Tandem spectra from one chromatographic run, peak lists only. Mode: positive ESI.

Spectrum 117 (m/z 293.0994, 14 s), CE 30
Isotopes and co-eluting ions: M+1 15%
86.9725 [52]
104.9925 [61]
123.9484 [49]
128.9538 [105]
153.9738 [50]
177.0690 [68]
203.8461 [50]
278.1713 [55]
293.1005 [999]

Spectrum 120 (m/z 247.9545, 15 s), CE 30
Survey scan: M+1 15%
80.9486 [37]
82.9457 [999]
104.9928 [268]
105.9961 [292]
164.9304 [56]

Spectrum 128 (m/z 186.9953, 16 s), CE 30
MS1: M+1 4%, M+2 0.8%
104.9928 [999]

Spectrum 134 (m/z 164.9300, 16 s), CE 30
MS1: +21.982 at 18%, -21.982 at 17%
62.9826 [272]
82.9457 [35]
104.9927 [9]
123.0443 [6]
164.9301 [999]

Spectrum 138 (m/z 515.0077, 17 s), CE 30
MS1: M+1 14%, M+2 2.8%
104.9928 [902]
128.9538 [39]
186.9122 [32]
186.9954 [999]
268.9160 [54]
268.9984 [403]

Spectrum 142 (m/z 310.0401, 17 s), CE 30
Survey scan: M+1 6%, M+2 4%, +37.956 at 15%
104.9928 [999]
168.9638 [365]
186.9120 [66]
186.9954 [137]
228.0374 [168]

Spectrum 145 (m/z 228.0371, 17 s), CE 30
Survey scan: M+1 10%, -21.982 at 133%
62.9826 [35]
86.0972 [23]
104.9928 [999]
168.9638 [290]
228.0374 [21]

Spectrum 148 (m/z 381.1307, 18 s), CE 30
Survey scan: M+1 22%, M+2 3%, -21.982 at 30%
381.1310 [999]

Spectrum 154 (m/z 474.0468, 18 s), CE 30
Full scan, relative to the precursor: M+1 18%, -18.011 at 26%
62.9826 [98]
92.1013 [81]
104.9928 [634]
115.1479 [58]
128.9537 [157]
134.0188 [92]
168.9638 [750]
186.9122 [90]
186.9961 [331]
228.0374 [999]
229.2566 [63]
250.9673 [212]
268.9998 [97]
273.7446 [75]
310.0416 [351]
355.9443 [109]

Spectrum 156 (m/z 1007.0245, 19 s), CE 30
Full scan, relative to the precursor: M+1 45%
92.1022 [669]
104.9927 [247]
111.9027 [125]
115.8391 [165]
186.9962 [455]
214.8968 [137]
268.9982 [999]
284.8953 [141]
433.0057 [270]
495.3606 [178]
507.6656 [137]
573.1526 [146]

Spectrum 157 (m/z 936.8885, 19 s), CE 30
72.0473 [432]
92.1028 [999]
104.9925 [459]
128.9538 [764]
183.9491 [444]
244.9540 [825]
268.9988 [839]
742.7314 [750]

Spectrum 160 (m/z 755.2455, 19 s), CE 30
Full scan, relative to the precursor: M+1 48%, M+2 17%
92.1014 [21]
397.1049 [999]

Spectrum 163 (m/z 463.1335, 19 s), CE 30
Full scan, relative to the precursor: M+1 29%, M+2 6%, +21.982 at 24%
135.0029 [40]
381.1309 [999]
403.1118 [39]

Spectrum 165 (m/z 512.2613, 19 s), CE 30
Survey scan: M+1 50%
53.9571 [23]
62.9824 [33]
80.9487 [38]
154.1203 [94]
166.1302 [27]
220.1634 [27]
244.8717 [45]
381.1311 [999]

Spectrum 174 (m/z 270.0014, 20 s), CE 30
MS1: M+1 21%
104.9928 [999]
105.9961 [496]
186.9122 [23]
186.9952 [29]
187.9993 [57]

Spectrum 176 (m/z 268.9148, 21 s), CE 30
104.9928 [999]
186.9120 [51]
186.9953 [62]

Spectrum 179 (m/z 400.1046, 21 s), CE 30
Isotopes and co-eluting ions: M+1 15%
92.1016 [161]
102.9893 [95]
164.9299 [112]
234.8506 [87]
307.9005 [81]
374.0204 [84]
382.1346 [198]
397.9460 [101]
400.1071 [999]

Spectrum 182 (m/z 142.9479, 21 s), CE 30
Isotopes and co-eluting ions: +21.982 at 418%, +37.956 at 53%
82.9457 [109]
83.0497 [22]
102.1280 [30]
124.9378 [999]
142.9482 [615]

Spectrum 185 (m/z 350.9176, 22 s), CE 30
104.9928 [999]
128.9537 [49]
186.9120 [305]
186.9954 [403]
204.9227 [86]
268.9152 [91]

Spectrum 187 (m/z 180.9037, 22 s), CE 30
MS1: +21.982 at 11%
50.9216 [17]
58.9862 [14]
62.9826 [202]
80.9484 [18]
82.9459 [17]
98.9191 [25]
98.9758 [122]
116.9865 [46]
121.1014 [24]
123.0807 [61]
140.1049 [85]
163.1116 [18]
180.9040 [999]

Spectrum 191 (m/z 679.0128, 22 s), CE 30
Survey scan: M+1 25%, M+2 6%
92.1050 [39]
104.9929 [431]
128.9537 [74]
186.9118 [36]
186.9955 [865]
197.7812 [36]
268.9153 [236]
268.9986 [999]
350.9178 [180]
433.0089 [34]
549.2741 [32]
599.1775 [33]
637.0773 [30]

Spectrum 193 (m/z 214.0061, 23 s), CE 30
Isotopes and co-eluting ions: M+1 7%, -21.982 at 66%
93.0275 [34]
104.9931 [37]
176.1140 [30]
214.0063 [999]

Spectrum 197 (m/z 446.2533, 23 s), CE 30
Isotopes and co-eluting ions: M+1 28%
88.0762 [24]
88.1128 [999]

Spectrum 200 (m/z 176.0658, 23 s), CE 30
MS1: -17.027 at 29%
53.9371 [56]
86.1014 [59]
134.0190 [140]
135.0034 [123]
146.1158 [55]
176.0659 [999]

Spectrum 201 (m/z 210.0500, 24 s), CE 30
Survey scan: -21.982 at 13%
57.9290 [145]
59.0652 [136]
60.9825 [153]
92.1038 [321]
123.9350 [186]
128.9985 [180]
146.0188 [188]
150.0269 [195]
168.9638 [210]
210.0513 [999]

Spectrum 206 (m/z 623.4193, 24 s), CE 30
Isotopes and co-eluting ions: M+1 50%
50.9301 [146]
57.9664 [182]
59.0613 [999]
92.1045 [282]
108.9192 [240]
135.9109 [184]
183.9918 [200]
263.1421 [336]
266.1420 [249]
291.9100 [209]
318.6629 [225]
464.3708 [209]

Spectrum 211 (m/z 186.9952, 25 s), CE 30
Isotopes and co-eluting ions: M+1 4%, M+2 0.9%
104.9928 [999]

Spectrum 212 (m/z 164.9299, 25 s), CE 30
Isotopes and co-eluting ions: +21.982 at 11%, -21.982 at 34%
62.9826 [270]
82.9456 [12]
104.9931 [16]
142.0349 [8]
164.9301 [999]

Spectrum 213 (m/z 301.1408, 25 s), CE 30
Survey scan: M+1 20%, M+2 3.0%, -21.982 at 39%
92.1053 [302]
136.9403 [207]
180.9045 [999]
301.1405 [759]

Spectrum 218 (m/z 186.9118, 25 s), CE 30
104.9928 [999]
186.9121 [25]

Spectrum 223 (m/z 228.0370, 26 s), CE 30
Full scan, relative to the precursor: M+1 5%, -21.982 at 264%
86.0970 [23]
92.1022 [32]
104.9928 [999]
168.9638 [329]
228.0372 [25]

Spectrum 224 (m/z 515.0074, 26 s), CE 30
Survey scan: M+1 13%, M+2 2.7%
104.9928 [875]
186.9119 [30]
186.9955 [999]
268.9157 [97]
268.9984 [400]

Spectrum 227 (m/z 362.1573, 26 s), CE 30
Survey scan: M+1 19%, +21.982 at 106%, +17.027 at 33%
91.0549 [859]
92.0581 [999]
92.1046 [300]
293.9644 [164]

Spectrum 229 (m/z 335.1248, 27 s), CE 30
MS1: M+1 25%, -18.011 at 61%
57.3127 [999]
57.3637 [787]
62.6577 [841]
84.5898 [920]

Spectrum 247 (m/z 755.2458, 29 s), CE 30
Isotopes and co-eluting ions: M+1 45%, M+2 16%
92.1009 [459]
397.1054 [999]
702.7501 [250]
724.7384 [207]

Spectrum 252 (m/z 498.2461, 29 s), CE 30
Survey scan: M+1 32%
81.8812 [111]
92.1045 [149]
112.1154 [114]
140.0679 [132]
191.8785 [121]
298.0923 [121]
373.6988 [115]
381.1304 [999]
492.2840 [122]

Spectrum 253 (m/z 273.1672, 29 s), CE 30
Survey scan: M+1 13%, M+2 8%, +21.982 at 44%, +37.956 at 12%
59.0136 [75]
126.9506 [103]
148.8834 [99]
161.9445 [101]
273.1672 [999]

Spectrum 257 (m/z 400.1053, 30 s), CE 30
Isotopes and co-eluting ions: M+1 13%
59.0613 [954]
92.1007 [857]
119.8836 [939]
129.0551 [939]
174.1882 [786]
293.0222 [999]

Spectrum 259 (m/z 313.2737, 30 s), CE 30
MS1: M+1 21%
55.0670 [277]
57.0708 [735]
62.9826 [999]
71.0865 [559]
88.0869 [270]
91.0547 [432]
92.1000 [302]
92.1050 [700]
95.0861 [545]
149.0237 [391]
313.2736 [682]

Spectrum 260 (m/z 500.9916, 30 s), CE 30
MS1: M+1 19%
68.9700 [124]
92.1002 [174]
92.1051 [254]
104.9930 [999]
156.1863 [155]
186.9951 [948]
268.9977 [367]
461.2457 [181]

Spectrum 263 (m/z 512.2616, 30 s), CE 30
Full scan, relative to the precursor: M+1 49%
212.7852 [416]
305.2341 [385]
348.1949 [389]
381.1301 [999]

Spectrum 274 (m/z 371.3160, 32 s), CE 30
59.0613 [718]
73.0475 [517]
92.1028 [999]
129.0552 [638]
244.9780 [542]
253.0493 [530]
265.0120 [599]
352.2979 [593]

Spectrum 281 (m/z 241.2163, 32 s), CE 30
55.9698 [109]
98.9760 [999]
116.9864 [386]
123.1168 [177]
158.0124 [225]

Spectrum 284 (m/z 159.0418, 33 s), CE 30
98.9762 [179]
98.9847 [999]
116.9863 [79]
118.1230 [48]

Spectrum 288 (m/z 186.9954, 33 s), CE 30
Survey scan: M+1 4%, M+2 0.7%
104.9928 [999]
145.0971 [43]

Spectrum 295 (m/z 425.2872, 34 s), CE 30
92.1003 [478]
92.1054 [674]
110.9717 [305]
127.1541 [323]
197.8456 [314]
271.8451 [320]
329.2516 [335]
349.8983 [285]
425.2865 [999]

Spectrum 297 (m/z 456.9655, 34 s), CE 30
53.0108 [270]
72.0642 [259]
90.0272 [323]
128.9536 [999]
141.0187 [303]
191.8015 [313]
218.2249 [345]
247.8392 [314]
326.1851 [325]
410.0618 [335]

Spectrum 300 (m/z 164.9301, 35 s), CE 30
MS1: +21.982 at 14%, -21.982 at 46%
62.9827 [259]
92.1020 [14]
101.0089 [34]
104.9928 [30]
109.1019 [13]
109.9989 [12]
119.0193 [111]
123.0802 [25]
124.0249 [33]
137.0295 [25]
142.0351 [169]
160.0457 [36]
164.9301 [999]

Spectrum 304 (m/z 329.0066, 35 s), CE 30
92.1052 [149]
98.9847 [460]
104.9926 [999]
186.9122 [955]
204.9215 [183]
207.7770 [161]
288.8596 [217]

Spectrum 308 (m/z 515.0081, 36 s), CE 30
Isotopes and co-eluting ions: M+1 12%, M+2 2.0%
92.1043 [68]
104.9929 [840]
186.9954 [999]
258.7676 [70]
268.9149 [115]
268.9986 [316]
282.9973 [111]
318.2325 [80]
387.4698 [81]
390.1728 [79]
404.1648 [85]
466.7455 [89]

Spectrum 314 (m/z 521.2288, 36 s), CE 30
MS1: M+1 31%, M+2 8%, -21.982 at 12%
59.0613 [999]
92.1040 [247]
97.1190 [156]
220.2261 [155]
384.2489 [155]
452.4082 [202]
468.3999 [145]
486.2939 [166]

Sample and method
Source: Homo sapiens
Acquired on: Thermo Q Exactive Orbitrap
Method: positive ion mode, C18 reversed phase
Extract: methanol
Strain: A375
Material: melanoma cells
Sample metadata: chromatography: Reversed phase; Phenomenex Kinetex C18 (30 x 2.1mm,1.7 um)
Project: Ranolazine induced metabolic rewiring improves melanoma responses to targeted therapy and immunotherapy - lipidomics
